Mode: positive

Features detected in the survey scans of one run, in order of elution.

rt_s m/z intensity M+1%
205 384.839 3.7e1 -
206 140.994 1.0e2 -
206 114.962 5.2e1 -
206 119.960 3.8e1 -
207 114.958 5.3e1 -
208 182.962 5.8e1 -
209 279.134 5.5e1 -
209 178.991 4.9e1 -
209 457.105 4.1e1 -
210 757.222 6.7e1 -
210 147.936 7.1e1 -
210 297.080 3.7e1 -
211 277.166 8.1e1 20
212 177.053 4.1e1 -
213 125.965 6.3e1 -
214 130.159 6.3e1 -
216 140.951 6.9e1 -
217 142.991 5.8e1 -
217 382.836 3.7e1 -
217 140.993 1.1e2 -
217 112.015 4.3e1 -
218 177.052 3.9e1 -
219 229.154 5.5e1 -
219 182.964 5.7e1 -
220 114.961 5.6e1 -
220 133.975 5.1e1 -
221 530.058 1.3e2 -
221 651.087 1.3e2 -
221 843.152 6.9e1 37
221 763.200 4.9e1 -
221 800.138 4.4e1 -
221 649.085 3.8e1 -
221 197.050 1.1e2 -
222 149.933 6.1e1 -
223 493.991 7.2e1 -
223 412.037 7.0e1 -
224 491.995 1.5e2 -
224 507.991 7.0e1 -
224 177.054 5.1e1 -
224 509.987 4.2e1 -
225 114.957 5.7e1 -
225 140.995 9.6e1 -
225 297.081 4.5e1 -
226 186.969 1.2e2 -
226 128.952 5.5e1 -
227 147.936 6.6e1 -
227 149.025 3.7e1 -
227 119.958 3.5e1 -
228 264.542 4.2e1 -
229 263.540 7.1e1 -
229 484.145 4.9e1 -
229 304.003 4.3e1 -
229 328.031 1.1e2 -
229 233.084 9.1e1 -
229 369.032 4.5e1 -
231 382.095 1.3e2 -
231 452.035 9.6e1 -
231 398.112 9.3e1 -
231 697.057 7.5e1 -
231 712.076 7.5e1 -
231 478.214 6.4e1 -
231 534.005 4.9e1 -
231 508.993 4.1e1 -
232 177.079 1.2e2 -
232 219.057 8.6e1 -
232 185.070 6.5e1 -
232 332.018 5.1e1 -
232 532.009 4.3e1 -
232 397.108 4.1e1 -
232 187.085 3.8e1 -
232 403.113 3.4e1 -
232 269.061 8.2e1 -
232 186.077 6.1e1 -
232 566.987 3.6e1 -
232 176.071 3.6e1 -
233 207.066 8.1e1 -
234 322.019 6.4e1 -
234 114.960 5.6e1 -
234 297.085 3.6e1 -
235 182.963 6.6e1 -
236 291.170 8.9e1 -
236 341.140 5.3e1 -
236 838.387 6.1e1 48
237 440.112 1.2e2 47
237 489.123 1.0e2 -
237 189.127 7.9e1 -
237 149.094 4.7e1 -
237 135.116 3.4e1 -
237 176.968 9.5e1 -
237 154.967 7.3e1 -
238 843.335 5.6e1 -
238 177.054 5.3e1 -
238 382.841 3.5e1 -
239 178.988 5.6e1 -
239 112.016 3.6e1 -
239 140.992 9.9e1 -
240 186.969 1.2e2 -
240 142.991 5.7e1 -
240 116.968 3.9e1 -
242 125.965 5.7e1 -
243 140.953 9.3e1 -
243 757.221 9.6e1 33
243 147.938 7.0e1 -
243 380.841 3.6e1 -
244 140.995 9.3e1 -
245 609.116 4.3e1 -
245 177.057 4.2e1 -
246 169.039 1.0e2 -
246 376.083 5.2e1 -
246 170.037 4.4e1 -
246 391.025 4.2e1 -
246 383.085 1.3e2 -
246 339.074 7.5e1 -
246 334.071 7.3e1 -
246 319.115 6.5e1 -
246 175.028 4.5e1 -
247 169.041 6.8e1 -
248 231.976 1.5e2 -
248 194.053 1.2e2 -
248 149.026 3.4e1 -
248 382.021 9.5e1 -
248 211.060 9.2e1 -
248 663.134 8.8e1 -
248 326.060 8.0e1 -
248 426.011 6.4e1 -
248 340.999 6.0e1 -
248 463.025 4.0e1 -
249 105.037 6.8e1 -
249 233.973 6.5e1 -
249 161.024 5.4e1 -
249 265.946 4.3e1 -
249 297.082 4.2e1 -
250 149.023 3.6e1 -
252 382.996 8.3e1 -
252 262.974 4.4e1 -
252 160.075 3.5e1 -
252 418.056 8.6e1 -
252 697.093 5.9e1 -
252 617.157 4.3e1 -
252 176.968 3.5e1 -
253 127.038 1.3e2 -
253 418.061 1.2e2 -
253 973.206 1.1e2 -
253 377.050 9.7e1 39
253 304.982 9.4e1 -
253 513.143 8.7e1 -
253 483.066 8.4e1 -
253 694.181 7.8e1 -
253 420.074 6.0e1 -
253 487.103 5.0e1 -
253 191.026 3.6e1 -
253 145.050 3.5e1 -
253 361.089 8.9e1 -
253 413.079 8.9e1 -
253 322.989 7.6e1 -
253 190.026 7.6e1 -
253 417.068 7.1e1 -
253 376.043 7.0e1 -
253 479.104 5.6e1 -
253 109.029 5.3e1 -
253 306.975 4.6e1 -
253 372.049 4.1e1 -
253 210.540 4.1e1 -
253 451.013 4.0e1 -
255 140.992 1.2e2 -
255 251.089 3.4e1 -
256 177.055 5.2e1 -
256 344.146 3.8e1 -
257 186.956 5.9e1 -
258 125.966 7.0e1 -
258 137.965 6.8e1 -
259 741.228 1.1e2 43
259 154.967 8.0e1 -
259 182.960 5.4e1 -
259 147.936 6.9e1 -
259 520.338 5.8e1 -
260 130.968 5.7e1 -
261 126.967 3.7e1 -
262 128.953 5.6e1 -
263 138.979 1.2e2 -
263 281.056 3.4e1 -
264 382.845 5.0e1 -
264 250.054 3.5e1 -
265 223.107 1.2e2 -
265 386.842 3.4e1 -
265 381.835 3.6e1 -
266 139.990 5.8e1 -
267 235.179 3.7e1 -
268 140.995 9.4e1 -
268 160.077 8.9e1 -
268 534.999 4.2e1 -
269 741.224 6.1e1 -
269 297.081 4.3e1 -
269 491.123 3.6e1 -
269 225.148 1.2e2 -
269 189.129 8.0e1 -
269 165.128 4.1e1 -
270 181.123 3.7e1 -
271 178.991 4.9e1 -
272 191.055 3.7e1 -
272 163.133 8.1e1 -
272 287.053 7.7e1 -
272 573.079 7.3e1 42
272 533.053 6.0e1 -
272 142.992 4.7e1 -
272 635.098 3.8e1 -
272 705.053 3.5e1 -
273 678.117 1.2e2 -
273 681.102 1.2e2 -
273 363.142 1.1e2 -
273 528.059 1.0e2 -
273 717.145 1.0e2 -
273 1067.199 7.3e1 -
273 694.135 6.9e1 -
273 381.104 6.2e1 -
273 674.116 6.0e1 -
273 601.164 4.6e1 -
273 534.061 4.3e1 -
273 548.073 4.1e1 -
274 140.997 8.9e1 -
275 177.053 5.6e1 -
275 128.952 5.4e1 -
275 206.079 3.5e1 -
276 140.994 9.0e1 -
276 358.140 4.1e1 -
276 182.964 6.6e1 -
277 297.083 4.2e1 -
277 100.012 9.5e1 -
277 139.988 7.6e1 -
277 458.106 6.3e1 -
277 360.161 5.0e1 -
277 608.390 3.8e1 -
278 625.136 6.0e1 -
279 142.990 4.1e1 -
279 799.309 4.1e1 -
280 100.960 3.5e1 -
280 322.990 4.7e1 -
281 130.066 6.3e1 -
281 114.960 5.4e1 -
282 292.081 4.6e1 -
283 305.973 6.7e1 25
283 397.162 3.7e1 -
283 182.965 5.0e1 -
284 140.995 7.8e1 -
284 325.106 8.4e1 -
284 373.125 7.0e1 -
284 458.124 4.4e1 -
284 343.118 3.8e1 -
285 563.071 1.2e2 -
285 489.141 6.8e1 -
285 565.072 6.4e1 -
285 409.180 5.0e1 -
285 609.084 3.4e1 -
285 142.990 4.4e1 -
285 149.025 3.5e1 -
287 138.981 1.1e2 -
288 451.106 4.8e1 -
288 231.056 3.7e1 -
288 177.055 7.6e1 -
288 541.181 6.7e1 -
289 905.150 1.1e2 -
289 715.034 1.1e2 -
289 465.052 1.0e2 -
289 512.207 8.6e1 -
289 471.128 6.5e1 -
289 908.126 3.7e1 -
290 633.114 1.3e2 -
290 789.121 1.3e2 -
290 392.042 1.2e2 -
290 517.137 1.2e2 -
290 1473.176 1.2e2 51
290 663.122 1.1e2 -
290 749.099 9.6e1 43
290 664.132 8.1e1 -
290 798.134 7.8e1 -
290 861.023 7.8e1 64
290 415.015 7.8e1 -
290 1201.103 7.5e1 -
290 1476.160 7.2e1 -
290 1131.088 7.1e1 -
290 347.095 6.9e1 -
290 1203.073 6.1e1 -
290 1088.178 6.0e1 -
290 744.089 5.8e1 -
290 790.134 5.8e1 -
290 1199.066 5.3e1 -
290 1045.209 5.2e1 -
290 995.033 4.5e1 -
290 1091.139 3.7e1 -
290 357.078 1.5e2 -
290 527.102 1.4e2 -
290 1416.257 1.4e2 -
290 431.113 1.4e2 -
290 698.193 1.3e2 -
290 719.115 1.3e2 -
290 776.090 1.2e2 -
290 1061.138 1.2e2 67
290 383.113 1.1e2 -
290 809.070 1.0e2 -
290 1083.177 1.0e2 -
290 601.066 1.0e2 -
290 1059.170 9.7e1 -
290 176.044 9.5e1 -
290 327.071 9.0e1 -
290 687.172 8.6e1 -
290 208.290 8.6e1 -
290 700.134 8.5e1 48
290 665.133 8.4e1 -
290 545.129 8.1e1 -
290 732.089 7.4e1 -
290 701.139 6.9e1 -
290 369.013 6.7e1 -
290 1049.202 6.3e1 69
290 1106.163 6.3e1 -
290 1133.101 6.2e1 -
290 147.047 5.9e1 -
290 1205.069 5.3e1 -
290 1545.157 5.2e1 -
290 602.061 5.0e1 -
290 359.115 5.0e1 -
290 1543.136 4.4e1 -
290 467.982 4.2e1 -
290 1207.076 4.0e1 -
290 1219.736 3.9e1 -
290 1155.079 3.8e1 -
290 932.964 3.5e1 -
291 766.108 1.2e2 -
291 149.933 6.5e1 -
291 709.115 5.5e1 -
291 223.063 4.9e1 -
291 600.051 4.4e1 -
291 443.014 4.2e1 -
291 1064.126 4.0e1 -
291 398.025 1.2e2 -
291 315.133 8.0e1 -
291 356.013 4.0e1 -
291 478.037 3.5e1 -
292 469.185 7.4e1 -
292 251.184 5.2e1 -
292 296.050 3.9e1 -
292 389.139 1.1e2 -
292 182.965 4.6e1 -
293 561.159 1.2e2 -
294 654.949 6.3e1 -
294 229.975 4.6e1 -
294 186.984 3.6e1 -
294 771.084 8.8e1 -
294 749.089 8.8e1 -
294 795.005 7.1e1 -
294 791.016 6.8e1 -
294 720.127 6.6e1 -
294 584.966 4.4e1 -
294 176.042 4.4e1 -
294 486.975 4.1e1 -
294 806.048 3.8e1 -
294 803.064 3.7e1 -
295 769.077 1.5e2 -
295 862.972 1.4e2 73
295 1133.093 1.3e2 52
295 431.030 1.3e2 29
295 733.094 1.3e2 -
295 705.136 1.1e2 -
295 468.965 9.5e1 -
295 773.067 9.0e1 -
295 226.081 8.7e1 -
295 343.113 7.9e1 -
295 809.045 7.3e1 -
295 372.125 7.2e1 -
295 932.187 6.7e1 -
295 466.966 6.6e1 -
295 724.066 5.9e1 -
295 785.070 5.8e1 -
295 728.088 5.7e1 -
295 465.968 5.7e1 -
295 524.025 4.3e1 -
295 1202.051 4.2e1 -
295 810.062 3.9e1 -
295 297.076 3.8e1 -
295 464.970 3.6e1 -
295 1062.128 3.5e1 -
295 855.334 3.4e1 -
295 401.002 1.5e2 25
295 933.180 8.7e1 -
295 858.971 7.3e1 -
295 811.043 5.0e1 -
295 1203.059 5.0e1 -
295 1205.037 4.7e1 -
295 794.020 4.6e1 -
296 572.034 1.2e2 -
296 571.028 1.2e2 -
296 746.114 8.6e1 -
296 191.081 4.8e1 -
296 422.002 4.5e1 46
296 235.973 4.4e1 -
297 578.033 9.9e1 -
297 161.954 9.8e1 -
297 119.054 9.5e1 -
297 137.992 4.5e1 -
297 281.957 7.5e1 -
298 903.167 4.3e1 -
